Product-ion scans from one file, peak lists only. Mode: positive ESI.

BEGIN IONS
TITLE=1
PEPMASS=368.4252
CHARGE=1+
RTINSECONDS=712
368.4290 100
368.4259 54
368.4320 48
368.4199 22
368.4350 22
END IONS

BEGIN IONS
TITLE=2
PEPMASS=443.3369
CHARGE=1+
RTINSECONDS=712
443.3336 100
443.3369 57
399.2591 26
443.3403 24
443.3303 20
399.2528 19
399.2497 18
427.3071 18
407.2814 13
316.1965 12
427.3039 11
177.1252 11
101.0597 10
299.1675 10
271.1538 10
161.1005 9
385.1795 9
401.1464 9
427.1667 9
427.3104 9
136.9244 9
387.2478 9
119.0520 8
169.1227 8
315.1885 8
399.2623 8
441.3295 7
277.1271 7
426.2853 7
162.9753 7
121.0658 7
397.1715 7
428.3138 7
96.9232 7
98.0623 7
407.4090 6
END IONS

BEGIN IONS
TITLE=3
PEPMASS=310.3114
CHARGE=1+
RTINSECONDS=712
310.3119 100
95.0868 66
270.2827 62
135.1201 59
154.1627 52
269.2860 49
109.1028 48
249.2618 45
196.2115 43
266.2889 43
151.1500 39
111.0460 36
95.0884 34
267.2930 34
310.3091 34
99.0962 33
266.2863 28
310.3147 27
211.1825 20
266.2838 20
END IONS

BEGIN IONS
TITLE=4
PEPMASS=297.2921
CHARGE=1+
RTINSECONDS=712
278.2515 100
END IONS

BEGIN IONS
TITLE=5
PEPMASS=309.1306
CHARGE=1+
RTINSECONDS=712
309.1299 100
309.1327 89
117.0911 30
147.0689 26
114.9599 23
292.0843 23
296.1059 23
139.0089 23
250.0583 21
137.0261 20
101.0597 18
160.0832 17
252.8046 17
99.0836 17
165.0578 15
296.7562 4
END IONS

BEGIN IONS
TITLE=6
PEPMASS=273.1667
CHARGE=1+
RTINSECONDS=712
273.1690 100
273.1664 55
181.0990 9
END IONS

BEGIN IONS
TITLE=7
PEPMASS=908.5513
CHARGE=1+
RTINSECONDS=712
105.0719 100
908.5484 48
133.0870 35
133.0888 29
134.0897 27
106.0738 25
908.5436 25
908.5627 25
105.0735 24
263.1342 23
908.5532 21
209.1230 21
136.0530 20
567.3278 20
675.5251 20
97.0695 18
810.5577 17
133.0924 16
719.4666 16
891.6089 8
908.5579 8
737.4822 4
END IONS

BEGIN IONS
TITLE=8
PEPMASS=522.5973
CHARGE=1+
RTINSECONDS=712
522.6005 100
522.5969 29
522.6077 15
522.6041 15
521.5822 1
521.7158 1
END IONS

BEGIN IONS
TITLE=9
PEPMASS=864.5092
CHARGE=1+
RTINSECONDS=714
105.0703 100
105.0687 58
133.0870 44
105.0719 36
101.0581 32
862.2036 28
194.1341 25
117.0723 25
389.0224 23
101.0629 22
316.8909 21
847.4925 21
695.4754 20
694.4880 19
766.5284 18
864.5159 18
97.0648 18
609.3931 18
657.3757 18
343.1796 17
635.4994 17
694.5089 16
862.5469 15
733.4495 15
850.5684 11
862.5841 8
END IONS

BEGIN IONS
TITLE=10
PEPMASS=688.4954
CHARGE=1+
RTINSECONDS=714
397.2251 100
653.4676 84
369.1967 78
653.4635 78
125.0998 74
387.2074 74
653.4554 67
397.2219 66
511.4008 63
125.0945 61
483.3713 59
125.0609 58
95.0868 57
484.3619 57
227.1251 55
125.0962 54
179.1140 54
653.4716 53
389.2157 51
125.0644 49
127.1050 49
143.0700 49
227.1227 47
342.3107 47
654.4778 47
97.1038 46
653.4595 46
398.2273 44
483.3539 44
672.4769 44
483.3678 43
199.1019 43
497.3824 43
686.5153 41
137.1057 41
654.4658 41
END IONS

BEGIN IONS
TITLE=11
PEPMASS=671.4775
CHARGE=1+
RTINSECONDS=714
227.1299 100
397.2251 97
483.3747 92
415.2353 89
416.2406 82
227.1322 73
97.1022 64
387.2043 63
199.0997 52
125.0980 51
654.4496 51
483.3678 48
143.0700 42
95.0853 41
397.2282 40
401.2192 40
369.1967 40
385.1826 37
398.2241 36
165.1227 35
281.1375 33
483.2636 33
125.0998 33
369.1907 33
97.0991 32
177.1694 31
654.4658 31
129.0867 30
397.2219 30
639.4613 30
511.4008 27
527.3545 27
515.2784 26
135.1201 26
199.0974 26
415.2417 26
END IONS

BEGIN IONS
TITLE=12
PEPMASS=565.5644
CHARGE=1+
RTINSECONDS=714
565.5714 100
565.5677 37
565.5639 37
299.3042 13
282.3098 13
130.1590 12
309.3300 11
310.3147 11
281.2991 10
282.2806 10
563.5776 10
299.3069 9
286.3440 7
END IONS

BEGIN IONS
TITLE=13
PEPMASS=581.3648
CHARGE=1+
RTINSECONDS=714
581.3704 100
581.3666 52
227.1322 23
581.3628 20
371.1639 20
105.0719 20
425.1506 17
563.4276 13
105.9078 3
END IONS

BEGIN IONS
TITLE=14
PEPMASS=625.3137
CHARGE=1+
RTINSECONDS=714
625.3104 100
625.3223 73
625.3184 68
625.3144 27
142.9396 25
332.7016 25
625.3065 21
371.1060 20
217.0930 19
194.1187 18
623.3243 18
445.1288 14
469.0981 12
623.3677 12
223.0638 10
385.2075 9
559.1483 7
623.2612 6
223.0662 6
354.8672 6
END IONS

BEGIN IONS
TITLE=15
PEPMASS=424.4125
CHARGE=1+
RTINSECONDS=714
424.4146 100
186.1871 40
424.4178 31
186.1850 30
424.4113 24
95.0853 22
187.1890 15
393.3888 13
125.1263 12
111.0809 11
186.1914 10
109.1012 10
361.3203 10
109.1045 8
170.9959 8
156.1389 8
95.0884 7
113.0970 5
125.1386 4
385.1795 4
END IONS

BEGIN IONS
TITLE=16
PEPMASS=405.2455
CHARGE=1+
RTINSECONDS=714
405.2461 100
390.2233 26
119.0848 20
119.0882 13
196.1119 11
165.0740 9
103.0552 7
391.2323 6
105.0687 5
391.2260 5
392.2331 4
147.1187 3
261.1539 3
328.2088 3
314.3194 2
END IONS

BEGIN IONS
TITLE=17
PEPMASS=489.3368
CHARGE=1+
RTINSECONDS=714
489.3411 100
489.3376 62
188.1220 40
391.3198 32
321.2407 28
489.3341 24
452.2385 22
145.0806 17
139.0741 17
447.1248 15
487.3680 12
155.0685 6
END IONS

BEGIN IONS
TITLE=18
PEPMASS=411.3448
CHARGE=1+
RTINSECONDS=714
411.3481 100
411.3449 46
411.3417 22
389.1814 16
371.1700 16
370.1994 15
301.1442 12
END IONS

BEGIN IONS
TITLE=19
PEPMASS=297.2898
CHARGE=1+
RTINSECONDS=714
297.2927 100
184.8934 63
130.1590 56
256.2662 26
END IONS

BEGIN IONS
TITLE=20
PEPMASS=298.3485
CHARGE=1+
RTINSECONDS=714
298.3509 100
256.2687 9
257.2689 7
125.1369 6
186.2238 4
END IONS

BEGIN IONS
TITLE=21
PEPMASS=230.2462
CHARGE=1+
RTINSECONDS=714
230.2485 100
230.2461 36
214.2177 26
108.0490 17
END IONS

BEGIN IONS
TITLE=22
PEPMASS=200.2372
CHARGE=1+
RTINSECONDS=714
200.2385 100
200.2407 90
116.1456 9
116.1439 5
117.1492 1
114.1295 1
END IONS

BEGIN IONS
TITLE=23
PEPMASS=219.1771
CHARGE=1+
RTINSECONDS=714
219.1772 100
105.0719 58
203.1470 41
203.1448 38
163.1125 27
125.0998 25
135.1219 22
205.1249 20
115.0565 20
118.0747 20
116.0622 18
201.0174 7
END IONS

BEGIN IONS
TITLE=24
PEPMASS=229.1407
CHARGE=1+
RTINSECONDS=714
229.1444 100
229.1420 20
229.1468 17
229.1492 13
END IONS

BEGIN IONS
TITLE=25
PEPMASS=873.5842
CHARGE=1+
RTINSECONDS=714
873.5721 100
873.5955 79
873.5861 47
199.1309 46
133.0870 37
99.1183 34
791.5984 34
135.1201 31
483.3782 31
194.1539 30
873.5814 29
837.6030 28
873.5908 25
871.5602 22
705.6140 18
97.1038 17
509.3588 16
570.3845 15
871.5789 14
409.2706 12
871.1357 12
873.5768 12
200.2407 12
583.3191 12
586.4683 12
766.3796 10
871.5695 5
END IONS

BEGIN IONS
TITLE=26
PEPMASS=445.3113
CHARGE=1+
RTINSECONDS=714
445.3123 100
445.3156 95
445.3089 41
412.0824 12
343.0303 12
315.1969 10
367.1137 10
371.1639 8
308.2720 8
314.1121 7
END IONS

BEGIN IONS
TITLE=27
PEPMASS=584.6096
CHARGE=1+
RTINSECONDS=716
584.6136 100
254.2817 8
END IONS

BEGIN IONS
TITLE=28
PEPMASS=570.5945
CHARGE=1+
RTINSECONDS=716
570.5959 100
570.6034 89
570.5997 54
570.5921 33
570.6072 23
570.6260 5
570.9357 2
END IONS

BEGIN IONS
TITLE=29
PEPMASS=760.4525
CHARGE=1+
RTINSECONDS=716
105.0703 100
227.1203 54
133.0851 50
760.4633 46
105.0719 43
639.3814 33
131.0873 32
225.1290 32
533.3300 30
758.4514 29
147.0823 28
756.3942 28
760.4503 25
760.4590 25
757.4812 24
133.0888 23
308.8160 22
105.0735 21
198.8656 19
507.3671 18
105.0833 15
425.2581 9
753.5068 6
586.2922 5
END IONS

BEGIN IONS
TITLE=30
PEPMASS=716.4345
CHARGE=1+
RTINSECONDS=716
716.4391 100
105.0703 49
105.0735 49
716.4433 44
105.0752 39
716.4348 39
434.2637 33
559.2194 31
121.0693 30
716.4306 29
165.0943 28
131.0873 27
310.1922 26
265.1684 26
133.0888 24
121.0658 23
386.1881 23
147.0823 22
133.0851 22
133.0997 22
629.3912 22
189.0703 20
544.2976 20
131.0892 19
133.0870 19
233.1759 19
166.0968 18
562.4040 18
699.4108 18
700.4142 18
381.2971 17
699.4150 17
163.1165 16
716.4264 16
105.0719 16
539.2658 13
END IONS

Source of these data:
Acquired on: timsTOF fleX
Run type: blank
Method: timsTOF fleX
Data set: TIMSCONVERT Raw Data LC-TIMS-MS/MS MALDI-TIMS-qTOF-DD MAALDI-TIMS-qTOF-IMS
MassIVE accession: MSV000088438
